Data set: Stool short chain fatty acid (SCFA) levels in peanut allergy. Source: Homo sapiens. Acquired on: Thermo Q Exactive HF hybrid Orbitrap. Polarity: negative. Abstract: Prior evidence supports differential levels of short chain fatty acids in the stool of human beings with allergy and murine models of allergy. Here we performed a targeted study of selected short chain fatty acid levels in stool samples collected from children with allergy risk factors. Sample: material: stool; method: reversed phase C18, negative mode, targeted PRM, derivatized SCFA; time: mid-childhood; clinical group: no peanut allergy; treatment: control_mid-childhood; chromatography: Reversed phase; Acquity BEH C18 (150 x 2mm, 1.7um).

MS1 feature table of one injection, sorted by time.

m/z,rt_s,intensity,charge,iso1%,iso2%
464.8790,370,4.2e3,-,-,-
448.1092,370,3.8e3,-,-,-
268.9073,371,4.0e3,-,-,-
318.8751,371,4.4e3,-,-,-
208.9606,371,4.0e3,-,-,-
356.8882,371,3.8e3,-,-,-
235.8634,371,6.9e3,-,-,-
180.9299,371,6.6e3,-,-,-
324.9428,371,4.2e3,-,-,-
248.8912,371,4.0e3,-,-,-
287.9128,371,3.8e3,-,-,-
389.1019,372,6.1e3,-,-,-
193.9263,372,4.7e3,-,-,-
423.0081,372,5.3e3,-,-,-
178.9206,372,4.3e3,-,-,-
181.0156,372,5.7e3,-,-,-
213.9823,372,4.7e3,-,-,-
348.9544,372,4.0e3,-,-,-
407.2052,372,1.0e4,-,-,-
239.1288,372,4.7e3,-,-,-
327.8596,372,3.8e3,-,-,-
435.1071,373,8.4e3,-,-,-
174.9964,373,7.9e3,-,-,-
157.8715,373,7.7e3,-,-,-
355.0954,373,5.0e3,-,-,-
377.8443,373,3.8e3,-,-,-
235.9902,373,1.0e4,-,-,-
241.1022,373,9.9e3,-,-,-
200.1288,373,4.7e3,-,-,-
315.8641,373,3.9e3,-,-,-
285.9269,373,3.9e3,-,-,-
295.0508,373,2.2e4,-,-,-
257.1032,373,4.3e3,-,-,-
211.0973,373,7.3e3,-,-,-
238.0831,373,5.6e3,-,-,-
160.9819,373,4.0e3,-,-,-
239.0536,374,5.0e3,-,-,-
191.9312,374,5.3e3,-,-,-
244.1542,374,4.1e3,-,-,-
248.8905,374,4.3e3,-,-,-
159.8860,374,3.8e3,-,-,-
257.0680,375,9.7e3,-,-,-
181.0154,375,5.9e3,-,-,-
245.1031,375,4.5e3,-,-,-
371.0612,375,4.0e3,-,-,-
180.9229,375,8.9e3,-,-,-
284.9249,376,4.5e3,-,-,-
172.9818,376,4.3e3,-,-,-
157.8715,376,7.6e3,-,-,-
455.1387,376,4.8e3,-,-,-
340.8864,376,4.6e3,-,-,-
289.8858,376,3.9e3,-,-,-
255.8818,376,3.8e3,-,-,-
379.9222,377,4.3e3,-,-,-
171.0193,377,3.7e3,-,-,-
333.0184,377,3.7e3,-,-,-
282.0734,378,8.6e3,-,-,-
156.9868,378,4.2e3,-,-,-
294.1291,378,1.2e4,-,-,-
278.1149,378,1.0e4,-,-,-
392.1081,378,4.5e3,-,-,-
390.8923,378,4.1e3,-,-,-
405.1196,378,4.0e3,-,-,-
300.0678,378,3.7e3,-,-,-
265.8901,379,1.4e4,-,-,-
291.1102,379,9.7e3,-,-,-
327.8595,379,4.1e3,-,-,-
314.8741,379,3.7e3,-,-,-
398.1345,379,2.0e4,-,-,-
334.8809,379,5.0e3,-,-,-
212.0197,379,4.9e3,-,-,-
241.9136,379,3.9e3,-,-,-
198.1131,379,3.8e3,-,-,-
226.9003,379,3.8e3,-,-,-
284.1415,379,2.2e4,-,-,-
236.7588,379,4.1e3,-,-,-
283.9295,379,3.9e3,-,-,-
235.9903,380,9.2e3,-,-,-
174.9964,380,7.2e3,-,-,-
287.0789,380,4.3e3,-,-,-
163.0393,380,5.9e3,-,-,-
249.0301,380,5.7e3,-,-,-
401.0720,380,5.6e3,-,-,-
325.9067,380,4.6e3,-,-,-
394.1371,380,4.9e3,-,-,-
374.1474,381,4.5e3,-,-,-
362.1840,381,4.3e3,-,-,-
387.1150,381,4.0e3,-,-,-
237.9076,382,3.7e3,-,-,-
248.8910,382,5.2e3,-,-,-
287.0233,382,4.3e3,-,-,-
226.9006,382,3.8e3,-,-,-
218.9341,382,4.2e3,-,-,-
296.0890,383,4.9e3,-,-,-
337.1158,383,4.8e3,-,-,-
294.0735,383,7.4e3,-,-,-
408.0665,383,7.4e3,-,-,-
168.9231,383,4.7e3,-,-,-
438.8742,383,4.1e3,-,-,-
444.8915,383,3.7e3,-,-,-
316.8876,383,4.2e3,-,-,-
236.7588,383,4.1e3,-,-,-
180.8123,383,4.0e3,-,-,-
231.1238,383,4.8e3,-,-,-
327.8596,383,4.0e3,-,-,-
428.0826,384,4.7e3,-,-,-
314.0899,384,1.4e4,-,-,-
249.0303,384,5.1e3,-,-,-
377.8579,384,4.0e3,-,-,-
314.8741,384,3.8e3,-,-,-
235.9905,384,9.7e3,-,-,-
174.9965,384,7.5e3,-,-,-
181.0157,384,5.9e3,-,-,-
226.8987,384,4.1e3,-,-,-
393.8499,384,4.0e3,-,-,-
227.0383,385,4.6e3,-,-,-
168.9803,385,3.7e3,-,-,-
190.9041,385,3.8e3,-,-,-
252.9967,385,1.1e4,-,-,-
186.8875,385,4.5e3,-,-,-
180.9230,385,8.3e3,-,-,-
314.0997,385,4.2e3,-,-,-
166.9260,386,1.0e4,-,-,-
382.0872,386,7.3e3,-,-,-
248.8912,386,5.7e3,-,-,-
166.0136,386,3.7e3,-,-,-
268.0942,386,9.6e3,-,-,-
156.9867,386,4.6e3,-,-,-
285.0805,387,9.7e3,-,-,-
167.0343,387,3.8e3,-,-,-
157.8716,388,9.0e3,-,-,-
174.9966,388,7.2e3,-,-,-
210.9833,388,6.9e3,-,-,-
292.0578,388,4.0e3,-,-,-
402.8991,388,3.7e3,-,-,-
235.9905,388,9.5e3,-,-,-
181.0158,388,5.8e3,-,-,-
249.0304,388,5.4e3,-,-,-
209.8335,388,5.2e3,-,-,-
207.9843,388,4.8e3,-,-,-
387.1150,388,4.3e3,-,-,-
318.8751,388,4.2e3,-,-,-
239.1287,388,4.2e3,-,-,-
433.8370,388,3.8e3,-,-,-
359.8529,388,3.8e3,-,-,-
157.8715,389,8.2e3,-,-,-
228.9027,389,8.0e3,-,-,-
298.9435,389,4.3e3,-,-,-
354.8958,389,4.2e3,-,-,-
240.9028,389,4.1e3,-,-,-
317.9515,389,9.5e3,-,-,-
378.0558,389,7.5e3,-,-,-
155.9306,389,4.2e3,-,-,-
264.0629,389,1.4e4,-,-,-
340.8864,390,4.8e3,-,-,-
352.0249,390,4.0e3,-,-,-
194.9882,390,3.9e3,-,-,-
377.8442,390,3.9e3,-,-,-
276.9222,390,3.9e3,-,-,-
412.0979,390,6.2e3,-,-,-
237.9076,391,4.2e3,-,-,-
186.1130,391,3.8e3,-,-,-
235.9912,391,8.5e3,-,-,-
174.9969,391,7.1e3,-,-,-
187.0607,391,4.0e3,-,-,-
391.0877,392,1.0e4,-,-,-
225.0617,392,4.0e3,-,-,-
444.8915,392,3.7e3,-,-,-
267.8482,392,5.4e3,-,-,-
489.8714,392,4.8e3,-,-,-
341.9059,392,4.4e3,-,-,-
390.9019,392,3.9e3,-,-,-
235.8630,392,7.9e3,-,-,-
436.8775,393,5.9e3,-,-,-
354.8963,393,3.8e3,-,-,-
285.9270,393,3.7e3,-,-,-
235.9905,394,9.7e3,-,-,-
174.9964,394,7.5e3,-,-,-
375.8441,394,5.9e3,-,-,-
204.9663,394,4.2e3,-,-,-
364.8783,394,4.1e3,-,-,-
204.9365,394,4.0e3,-,-,-
319.8880,394,4.0e3,-,-,-
336.8910,394,3.9e3,-,-,-
210.9496,394,3.8e3,-,-,-
258.0385,394,5.4e3,-,-,-
336.0413,394,5.4e3,-,-,-
166.0138,394,4.9e3,-,-,-
179.0344,394,1.0e4,-,-,-
420.8600,394,4.6e3,-,-,-
280.8985,394,4.1e3,-,-,-
227.0383,395,5.1e3,-,-,-
321.9118,395,3.8e3,-,-,-
329.1432,395,4.4e3,-,-,-
316.8749,395,4.2e3,-,-,-
278.9215,395,9.5e3,-,-,-
287.9128,395,3.9e3,-,-,-
195.0657,395,1.6e4,-,-,-
250.9647,395,1.0e4,-,-,-
248.8912,395,4.5e3,-,-,-
377.8579,395,3.7e3,-,-,-
218.9341,396,4.2e3,-,-,-
392.8468,396,4.2e3,-,-,-
274.9605,396,4.0e3,-,-,-
195.0658,396,1.9e4,1,19,-
342.8251,396,3.8e3,-,-,-
181.0157,396,6.1e3,-,-,-
419.1691,396,4.4e3,-,-,-
187.0607,396,3.9e3,-,-,-
268.9073,396,3.8e3,-,-,-
160.9820,396,3.8e3,-,-,-
352.0766,397,2.4e4,1,17,-
157.8716,397,7.9e3,-,-,-
267.0465,397,4.7e3,-,-,-
208.9732,397,4.0e3,-,-,-
377.8443,397,4.0e3,-,-,-
235.9901,397,9.5e3,-,-,-
188.1004,397,9.3e3,-,-,-
393.1019,397,6.1e3,-,-,-
249.0303,397,5.3e3,-,-,-
227.0383,397,4.5e3,-,-,-
337.1158,397,1.1e4,-,-,-
395.9616,397,4.3e3,-,-,-
159.8860,397,3.8e3,-,-,-
451.1087,398,5.7e3,-,-,-
316.8876,398,3.7e3,-,-,-
396.1027,398,2.1e4,-,-,-
154.9729,398,1.8e4,-,-,-
154.9320,398,4.9e3,-,-,-
316.0941,398,4.2e3,-,-,-
430.0871,398,7.3e3,-,-,-
268.0942,398,6.0e3,-,-,-
362.0998,398,5.5e3,-,-,-
280.0941,399,4.3e3,-,-,-
393.8499,399,4.0e3,-,-,-
204.9663,399,4.0e3,-,-,-
382.0355,399,1.5e4,-,-,-
298.8876,399,5.2e3,-,-,-
314.8741,399,4.0e3,-,-,-
211.0460,400,7.1e3,-,-,-
322.8933,400,4.0e3,-,-,-
283.9544,400,3.9e3,-,-,-
241.9136,400,3.8e3,-,-,-
299.1151,400,1.7e4,-,-,-
235.8616,400,9.7e3,-,-,-
309.9636,400,8.2e3,-,-,-
157.8715,400,8.0e3,-,-,-
248.8909,400,5.8e3,-,-,-
298.9430,400,4.5e3,-,-,-
197.0813,400,4.3e3,-,-,-
196.9435,400,3.9e3,-,-,-
291.8748,400,3.8e3,-,-,-
191.9284,401,3.9e3,-,-,-
244.9603,401,4.8e3,-,-,-
193.9262,401,4.2e3,-,-,-
438.8742,401,4.1e3,-,-,-
180.8123,401,3.8e3,-,-,-
172.9818,401,3.7e3,-,-,-
365.8892,401,6.4e3,-,-,-
169.0499,401,4.6e3,-,-,-
249.0311,401,4.6e3,-,-,-
192.8899,401,4.1e3,-,-,-
300.9194,401,3.7e3,-,-,-
261.8511,402,1.3e4,-,-,-
235.9907,402,8.6e3,-,-,-
174.9967,402,6.8e3,-,-,-
181.0159,402,5.4e3,-,-,-
448.2193,402,4.2e3,-,-,-
449.2273,402,1.5e4,-,-,-
422.2083,402,1.4e4,-,-,-
499.2167,402,1.2e4,-,-,-
270.0290,402,5.7e3,-,-,-
280.0577,402,1.8e4,-,-,-
424.2054,402,4.6e3,-,-,-
255.8818,402,4.5e3,-,-,-
385.2236,403,5.3e3,-,-,-
154.9456,403,4.0e3,-,-,-
257.9087,403,6.3e3,-,-,-
235.0492,403,5.1e3,-,-,-
176.8835,403,3.9e3,-,-,-
316.8876,403,3.9e3,-,-,-
412.0978,403,5.6e3,-,-,-
333.0184,403,3.7e3,-,-,-
280.8985,403,4.3e3,-,-,-
356.9243,403,3.8e3,-,-,-
310.1048,404,9.1e3,-,-,-
157.8716,404,8.1e3,-,-,-
207.9184,404,4.9e3,-,-,-
284.9249,404,4.3e3,-,-,-
238.0468,404,1.3e4,-,-,-
318.8751,404,5.4e3,-,-,-
192.8899,404,3.8e3,-,-,-
249.0307,404,6.0e3,-,-,-
377.8673,404,4.6e3,-,-,-
390.9018,404,3.7e3,-,-,-
449.2161,404,4.2e3,-,-,-
198.9661,404,4.0e3,-,-,-
355.8937,405,4.6e3,-,-,-
243.1238,405,7.2e3,-,-,-
304.9178,405,6.7e3,-,-,-
274.9605,405,4.3e3,-,-,-
478.1495,405,5.8e3,-,-,-
240.9028,405,3.7e3,-,-,-
174.9966,405,7.2e3,-,-,-
378.0559,405,4.4e3,-,-,-
208.9606,405,4.1e3,-,-,-
453.1230,406,2.0e4,1,22,-
180.9305,406,5.3e3,-,-,-
405.1195,406,4.3e3,-,-,-
271.1191,406,4.0e3,-,-,-
264.0629,406,9.9e3,-,-,-
167.8359,406,9.4e3,-,-,-
410.0821,406,6.5e3,-,-,-
296.0890,406,1.5e4,-,-,-
187.8730,406,3.7e3,-,-,-
235.9904,407,9.2e3,-,-,-
199.0971,407,8.9e3,-,-,-
319.1050,407,4.8e3,-,-,-
169.0499,407,4.4e3,-,-,-
189.9206,407,5.1e3,-,-,-
173.1177,407,3.7e3,-,-,-
160.9819,407,3.7e3,-,-,-
396.1218,407,1.3e4,-,-,-
159.8860,408,3.9e3,-,-,-
171.8313,408,4.0e3,-,-,-
210.9495,408,3.7e3,-,-,-
423.1125,408,9.9e3,-,-,-
298.9436,409,4.9e3,-,-,-
248.8905,409,4.7e3,-,-,-
163.8966,409,5.8e3,-,-,-
249.0307,409,4.7e3,-,-,-
282.1289,410,2.0e4,-,-,-
174.9962,410,7.0e3,-,-,-
350.0800,410,6.3e3,-,-,-
236.0867,410,5.1e3,-,-,-
226.9006,410,3.9e3,-,-,-
366.0557,410,7.2e3,-,-,-
166.9260,410,7.1e3,-,-,-
253.0660,410,4.1e3,-,-,-
368.8900,410,1.0e4,-,-,-
165.0298,410,8.4e3,-,-,-
298.8875,410,4.0e3,-,-,-
279.0236,411,4.0e3,-,-,-
321.9118,411,3.7e3,-,-,-
157.8712,411,7.9e3,-,-,-
320.0502,411,1.5e4,-,-,-
278.0784,412,1.0e4,-,-,-
279.1100,412,9.9e3,-,-,-
255.9220,412,6.2e3,-,-,-
261.8925,412,4.4e3,-,-,-
196.9465,412,1.9e4,-,-,-
223.9020,412,7.7e3,-,-,-
180.9291,412,7.6e3,-,-,-
164.8947,412,6.7e3,-,-,-
363.8697,412,6.2e3,-,-,-
159.8686,412,4.3e3,-,-,-
322.8932,412,4.1e3,-,-,-
311.1690,412,9.8e3,-,-,-
337.8891,412,7.3e3,-,-,-
437.8488,412,6.5e3,-,-,-
160.9146,412,5.8e3,-,-,-
191.9313,412,5.7e3,-,-,-
164.0346,412,5.3e3,-,-,-
171.1020,412,5.1e3,-,-,-
212.9929,412,9.7e3,-,-,-
173.1176,412,6.4e3,-,-,-
231.0874,412,4.5e3,-,-,-
246.8865,413,9.2e3,-,-,-
283.9471,413,7.6e3,-,-,-
199.9392,413,6.3e3,-,-,-
469.9133,413,6.2e3,-,-,-
489.8712,413,5.1e3,-,-,-
176.8835,413,4.6e3,-,-,-
227.9815,413,1.7e4,-,-,-
259.0138,413,6.3e3,-,-,-
276.0338,414,2.2e4,-,-,-
196.9215,414,1.1e4,-,-,-
401.9258,414,1.1e4,-,-,-
256.9552,414,2.1e4,-,-,-
354.0323,414,1.8e4,-,-,-
483.1357,414,1.1e4,-,-,-
349.0792,414,1.0e4,-,-,-
424.0191,414,1.8e4,-,-,-
480.1276,414,1.7e4,-,-,-
372.9018,414,1.5e4,-,-,-
337.9692,414,1.4e4,-,-,-
224.9211,414,1.2e4,-,-,-
349.9951,414,1.1e4,-,-,-
322.0220,415,2.3e4,-,-,-
383.0172,415,2.0e4,-,-,-
296.0889,415,1.1e4,-,-,-
277.0417,415,1.0e4,-,-,-
329.1518,415,9.6e3,-,-,-
388.0115,415,2.1e4,-,-,-
169.0913,415,1.9e4,-,-,-
415.9856,415,1.9e4,-,-,-
488.1300,415,1.8e4,-,-,-
305.0007,415,1.8e4,-,-,-
390.0096,415,1.6e4,-,-,-
359.0355,415,1.2e4,-,-,-
